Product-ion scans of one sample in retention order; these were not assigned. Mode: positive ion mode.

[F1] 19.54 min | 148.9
116.5(100%)
120.8(6%)
134.7(24%)
148.8(71%)

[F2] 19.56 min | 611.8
238.1(6%)
252.4(5%)
284.8(13%)
298.5(13%)
299.6(12%)
300.5(7%)
354.1(9%)
354.8(95%)
355.8(100%)
356.7(34%)
358.4(7%)
370.5(11%)
371.8(5%)
372.8(6%)
386.5(42%)
387.5(27%)
388.4(13%)
416.8(6%)
577.7(14%)
578.8(9%)
593.6(14%)
612.1(5%)

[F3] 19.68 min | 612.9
239.5(23%)
242.8(11%)
267.1(15%)
267.8(12%)
269.9(4%)
271.7(7%)
284.6(9%)
298.9(12%)
300.6(5%)
302.7(7%)
312.6(11%)
355.7(49%)
356.8(100%)
357.8(23%)
371.9(4%)
372.6(8%)
387.3(10%)
389.8(11%)
448.5(5%)
484.1(5%)
579.0(6%)
612.8(8%)

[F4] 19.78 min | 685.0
285.7(4%)
341.0(5%)
355.1(12%)
358.3(22%)
359.5(21%)
428.7(100%)
429.7(28%)
495.0(5%)
505.2(5%)
643.0(9%)
684.8(16%)

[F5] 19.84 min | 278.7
148.8(52%)
150.0(6%)
166.7(11%)
180.4(3%)
204.5(100%)
222.7(5%)

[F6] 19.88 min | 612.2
236.7(6%)
238.6(7%)
267.9(6%)
268.9(6%)
270.8(6%)
284.7(15%)
286.5(8%)
298.0(11%)
299.6(18%)
300.6(17%)
312.2(6%)
354.8(100%)
355.9(46%)
356.8(100%)
372.8(33%)
373.8(13%)
386.5(22%)
388.3(19%)
464.6(7%)
578.5(15%)
594.5(7%)
612.4(19%)

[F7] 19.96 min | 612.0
238.5(6%)
239.3(12%)
268.0(6%)
270.8(11%)
280.8(23%)
284.6(10%)
287.0(3%)
299.0(3%)
300.6(16%)
312.0(16%)
316.0(4%)
354.8(53%)
355.9(31%)
356.8(100%)
370.5(6%)
373.2(14%)
385.9(5%)
387.3(25%)
388.5(41%)
488.4(10%)
577.9(13%)
611.8(8%)

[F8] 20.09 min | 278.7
120.9(10%)
148.8(93%)
180.1(12%)
180.9(4%)
194.2(9%)
201.3(5%)
202.7(5%)
203.9(57%)
204.7(100%)
264.4(11%)
278.7(3%)

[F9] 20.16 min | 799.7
280.7(67%)
501.1(18%)
543.2(17%)
616.5(3%)
784.2(18%)
785.4(8%)
789.7(100%)
799.6(19%)

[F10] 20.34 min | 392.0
148.9(98%)
162.9(3%)
165.8(3%)
166.7(35%)
180.8(3%)
259.7(7%)
260.4(27%)
278.6(100%)
279.7(5%)

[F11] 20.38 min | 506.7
227.0(10%)
370.0(9%)
394.9(5%)
483.1(13%)
487.9(100%)
489.0(56%)
506.9(14%)

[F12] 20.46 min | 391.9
112.5(3%)
148.9(97%)
166.7(28%)
260.4(31%)
278.6(100%)

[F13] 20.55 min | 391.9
112.4(4%)
148.3(4%)
148.9(98%)
149.7(4%)
163.0(6%)
166.7(47%)
180.6(5%)
259.4(6%)
260.4(44%)
278.7(100%)

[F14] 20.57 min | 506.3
421.7(33%)
425.6(21%)
458.6(16%)
488.0(100%)
488.7(7%)
491.3(5%)
506.4(4%)

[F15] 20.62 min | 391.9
112.5(4%)
148.9(78%)
149.9(6%)
166.7(43%)
180.7(4%)
260.3(30%)
278.6(100%)
279.6(4%)

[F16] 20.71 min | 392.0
112.5(6%)
148.9(81%)
166.7(42%)
260.4(40%)
278.6(100%)

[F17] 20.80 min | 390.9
148.9(100%)
163.0(4%)
166.7(49%)
180.7(6%)
259.2(3%)
260.5(17%)
278.6(59%)

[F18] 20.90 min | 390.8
112.7(3%)
148.9(100%)
163.0(3%)
166.7(50%)
180.6(6%)
260.4(15%)
277.7(4%)
278.7(66%)

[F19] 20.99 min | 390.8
112.7(4%)
148.9(100%)
162.9(3%)
166.7(56%)
260.4(12%)
278.6(71%)

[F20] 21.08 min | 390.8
148.9(100%)
162.8(8%)
163.8(3%)
166.7(51%)
180.6(4%)
260.3(13%)
278.7(75%)

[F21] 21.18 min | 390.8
112.6(5%)
148.9(100%)
162.9(4%)
166.7(53%)
180.6(4%)
260.3(14%)
278.0(7%)
278.7(55%)

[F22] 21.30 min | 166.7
74.7(5%)
110.8(31%)
120.7(13%)
134.5(64%)
148.9(17%)
152.6(100%)
166.6(14%)

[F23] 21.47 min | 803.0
412.8(95%)
518.8(11%)
533.4(53%)
559.8(18%)
577.6(35%)
643.9(34%)
645.1(13%)
689.3(10%)
689.9(100%)
690.6(36%)
712.4(4%)
766.1(46%)
803.2(55%)

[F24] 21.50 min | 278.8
148.8(95%)
163.0(7%)
166.5(15%)
179.2(9%)
180.5(3%)
196.9(8%)
203.6(13%)
204.5(100%)
222.5(7%)
243.1(5%)
264.5(4%)
278.7(6%)

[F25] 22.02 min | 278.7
148.8(100%)
166.7(70%)
180.7(19%)
203.4(18%)
204.4(54%)
222.6(9%)

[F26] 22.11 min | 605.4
369.5(8%)
418.5(4%)
425.7(35%)
493.0(44%)
549.2(100%)
595.0(36%)
605.2(4%)

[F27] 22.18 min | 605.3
313.7(4%)
361.9(4%)
369.4(12%)
370.2(5%)
425.6(38%)
436.9(3%)
441.4(4%)
482.8(8%)
483.8(3%)
493.1(64%)
549.2(100%)
567.7(4%)
595.0(60%)
595.9(10%)

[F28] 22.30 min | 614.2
209.6(31%)
216.7(39%)
259.7(42%)
265.9(21%)
306.3(46%)
321.5(100%)
322.9(21%)
362.4(45%)
377.1(100%)
378.0(32%)
388.6(28%)
434.8(46%)
481.1(42%)
493.1(33%)
512.1(19%)
517.8(26%)
568.9(81%)
575.0(56%)
576.2(40%)
604.1(43%)
610.7(43%)
611.9(19%)

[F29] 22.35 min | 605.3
266.6(4%)
278.8(4%)
313.6(9%)
362.4(6%)
369.7(25%)
384.9(5%)
410.3(6%)
418.2(4%)
425.7(40%)
426.3(8%)
437.3(6%)
483.0(10%)
493.0(77%)
493.6(9%)
514.0(3%)
549.1(100%)
549.7(16%)
595.0(54%)
596.1(4%)

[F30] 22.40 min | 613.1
216.7(29%)
278.7(13%)
360.6(15%)
384.6(8%)
418.5(52%)
433.5(18%)
474.4(24%)
497.2(8%)
497.8(3%)
498.6(35%)
506.1(46%)
511.9(8%)
556.6(24%)
575.0(100%)
585.3(8%)
610.6(9%)
613.1(12%)

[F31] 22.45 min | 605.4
313.6(7%)
362.4(6%)
369.6(10%)
410.0(5%)
417.8(3%)
418.6(4%)
425.0(4%)
425.8(26%)
437.2(8%)
482.9(4%)
493.2(56%)
549.2(100%)
594.9(38%)
596.0(6%)

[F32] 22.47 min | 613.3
200.7(14%)
321.3(42%)
350.5(13%)
375.6(16%)
400.4(27%)
416.9(33%)
446.1(23%)
452.8(13%)
462.8(42%)
493.7(23%)
498.8(33%)
511.1(21%)
512.7(26%)
520.6(23%)
550.0(16%)
556.4(100%)
566.7(13%)
575.0(37%)
589.1(28%)
601.8(14%)
609.9(26%)
610.8(31%)

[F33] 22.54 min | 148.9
72.6(6%)
106.7(5%)
116.5(35%)
129.9(3%)
130.8(6%)
134.3(5%)
148.8(100%)

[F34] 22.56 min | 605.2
369.7(16%)
371.2(3%)
418.1(5%)
424.4(5%)
425.0(7%)
425.7(60%)
436.9(4%)
441.4(5%)
482.8(10%)
493.0(75%)
549.1(100%)
549.7(5%)
594.9(52%)

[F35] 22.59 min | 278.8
148.8(32%)
162.7(11%)
166.6(100%)
180.2(4%)
204.4(39%)
215.3(5%)
222.3(3%)
236.8(4%)
260.2(8%)

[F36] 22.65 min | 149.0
72.7(11%)
105.2(3%)
116.5(24%)
130.5(4%)
134.2(3%)
148.9(100%)

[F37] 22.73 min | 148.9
72.7(2%)
88.7(2%)
113.9(4%)
116.5(37%)
120.6(2%)
130.3(4%)
134.6(5%)
147.2(3%)
148.9(100%)

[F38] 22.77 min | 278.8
148.8(76%)
166.7(89%)
180.6(4%)
204.3(100%)
205.0(12%)
206.8(9%)
222.5(16%)
242.5(18%)
278.4(37%)

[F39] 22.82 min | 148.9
98.7(3%)
103.4(8%)
115.9(2%)
116.5(47%)
130.7(11%)
133.7(4%)
134.5(33%)
148.8(100%)

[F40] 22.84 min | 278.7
148.9(82%)
163.2(4%)
165.7(17%)
166.7(33%)
204.5(100%)
232.0(3%)
264.1(7%)

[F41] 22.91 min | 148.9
58.7(4%)
116.3(39%)
120.5(3%)
130.5(9%)
134.5(16%)
137.8(11%)
148.9(100%)

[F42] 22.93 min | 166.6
119.7(5%)
120.6(10%)
134.5(41%)
138.9(4%)
148.7(100%)
152.6(13%)
163.8(4%)
166.6(47%)

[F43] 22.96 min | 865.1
334.5(33%)
348.5(9%)
352.4(14%)
365.9(7%)
366.5(5%)
371.3(16%)
378.7(8%)
379.7(6%)
380.8(7%)
394.4(12%)
474.9(87%)
480.1(11%)
484.5(14%)
489.5(15%)
490.3(7%)
492.0(41%)
503.6(5%)
504.3(17%)
505.7(67%)
506.5(100%)
516.0(5%)
865.1(37%)

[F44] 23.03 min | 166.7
119.7(4%)
120.7(8%)
132.5(14%)
134.5(28%)
148.8(100%)
151.2(3%)
152.8(8%)
153.7(4%)
166.6(6%)

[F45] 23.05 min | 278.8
86.7(4%)
148.8(87%)
149.6(5%)
163.0(6%)
166.0(14%)
166.7(77%)
180.6(12%)
204.4(100%)
214.6(5%)

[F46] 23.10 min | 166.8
133.9(19%)
134.6(41%)
138.7(4%)
148.8(100%)
149.6(14%)
152.3(18%)
166.7(12%)

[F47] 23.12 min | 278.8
148.9(100%)
165.1(4%)
166.6(60%)
180.4(14%)
201.7(4%)
204.4(97%)
221.5(3%)
250.6(4%)

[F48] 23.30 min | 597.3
242.2(6%)
293.0(6%)
305.4(18%)
310.7(9%)
324.6(17%)
354.7(16%)
356.4(24%)
361.2(34%)
361.8(49%)
372.1(3%)
417.3(30%)
466.8(23%)
484.3(35%)
485.3(34%)
496.8(17%)
498.4(23%)
501.7(31%)
523.9(16%)
541.1(100%)
578.8(78%)
595.4(5%)
597.1(35%)

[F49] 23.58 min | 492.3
222.4(9%)
232.4(14%)
249.3(41%)
266.6(39%)
267.4(35%)
268.4(37%)
334.5(8%)
348.5(20%)
355.7(13%)
378.5(21%)
379.7(94%)
380.9(10%)
396.0(21%)
397.0(25%)
410.3(7%)
411.3(100%)
412.2(34%)
418.8(10%)
422.1(18%)
426.4(7%)
427.8(10%)
463.8(17%)

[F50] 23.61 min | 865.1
333.1(4%)
334.5(10%)
348.7(4%)
351.6(9%)
352.5(9%)
363.3(5%)
366.6(5%)
380.1(5%)
474.9(100%)
480.4(3%)
481.3(3%)
484.0(4%)
488.4(10%)
489.9(11%)
491.2(22%)
492.2(27%)
504.6(5%)
505.9(45%)
506.5(47%)
536.6(5%)
864.9(33%)
865.5(5%)

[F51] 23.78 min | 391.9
112.6(5%)
148.9(100%)
163.0(5%)
166.7(46%)
180.7(4%)
259.7(10%)
260.4(34%)
278.6(94%)
279.7(4%)

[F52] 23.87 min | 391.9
112.4(6%)
148.9(86%)
149.8(4%)
166.7(55%)
180.6(6%)
259.3(5%)
260.4(37%)
278.6(100%)

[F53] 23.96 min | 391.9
112.7(4%)
148.9(90%)
166.6(40%)
260.4(34%)
278.6(100%)

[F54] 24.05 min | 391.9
112.6(5%)
148.9(100%)
162.8(6%)
166.1(3%)
166.7(56%)
180.7(5%)
258.9(3%)
260.4(27%)
278.0(3%)
278.7(96%)

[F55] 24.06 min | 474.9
282.4(5%)
283.8(5%)
316.7(10%)
333.9(16%)
334.6(53%)
348.1(10%)
348.8(29%)
350.2(11%)
351.2(12%)
352.3(69%)
362.9(28%)
363.8(5%)
364.9(8%)
366.3(67%)
368.6(5%)
375.3(5%)
378.1(8%)
379.2(10%)
380.2(100%)
393.7(14%)
394.4(52%)
474.9(20%)

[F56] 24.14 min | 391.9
112.5(6%)
148.9(100%)
162.9(10%)
166.7(47%)
180.6(3%)
259.1(3%)
260.4(50%)
278.6(90%)

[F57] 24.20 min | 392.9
112.5(7%)
148.9(100%)
150.0(48%)
162.9(8%)
166.7(63%)
167.7(19%)
180.7(6%)
258.2(4%)
259.8(18%)
260.6(26%)
261.5(27%)
278.7(62%)
279.7(93%)
280.6(4%)
374.7(3%)

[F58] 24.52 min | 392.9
112.6(3%)
148.9(100%)
149.9(43%)
166.1(6%)
166.7(49%)
167.7(25%)
180.6(5%)
181.7(4%)
260.3(17%)
261.4(33%)
277.7(7%)
278.7(41%)
279.7(76%)
280.5(5%)
369.9(6%)

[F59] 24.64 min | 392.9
112.5(5%)
149.0(100%)
150.0(46%)
163.6(5%)
166.6(39%)
167.6(21%)
168.8(8%)
180.7(4%)
258.9(3%)
259.8(13%)
260.7(21%)
261.5(26%)
278.7(57%)
279.7(82%)
280.6(10%)

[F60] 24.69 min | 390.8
112.5(5%)
148.9(100%)
162.8(4%)
166.7(49%)
180.6(7%)
259.3(4%)
260.4(19%)
278.7(72%)

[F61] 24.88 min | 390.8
112.3(4%)
148.9(100%)
163.0(4%)
166.7(54%)
180.5(5%)
260.4(23%)
278.7(74%)

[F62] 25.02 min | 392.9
112.3(4%)
148.9(95%)
149.9(53%)
163.0(4%)
166.7(43%)
167.6(24%)
180.7(10%)
181.6(4%)
258.3(7%)
260.3(21%)
261.5(26%)
278.7(50%)
279.7(100%)
280.5(5%)

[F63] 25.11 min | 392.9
112.5(4%)
113.6(5%)
148.9(91%)
149.9(74%)
165.8(5%)
166.7(55%)
167.7(35%)
168.6(6%)
180.5(7%)
181.7(3%)
259.2(3%)
260.4(20%)
261.4(36%)
278.7(53%)
279.7(100%)
280.6(10%)

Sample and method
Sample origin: Pseudomonas aeruginosa
MS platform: LCQ Advantage
Treatment: untreated
Strain: PA14
Dataset: Biofilm inhibitor taurolithocholic acid alters colony morphology, specialized metabolism, and virulence of Pseudomonas aeruginosa
Accession: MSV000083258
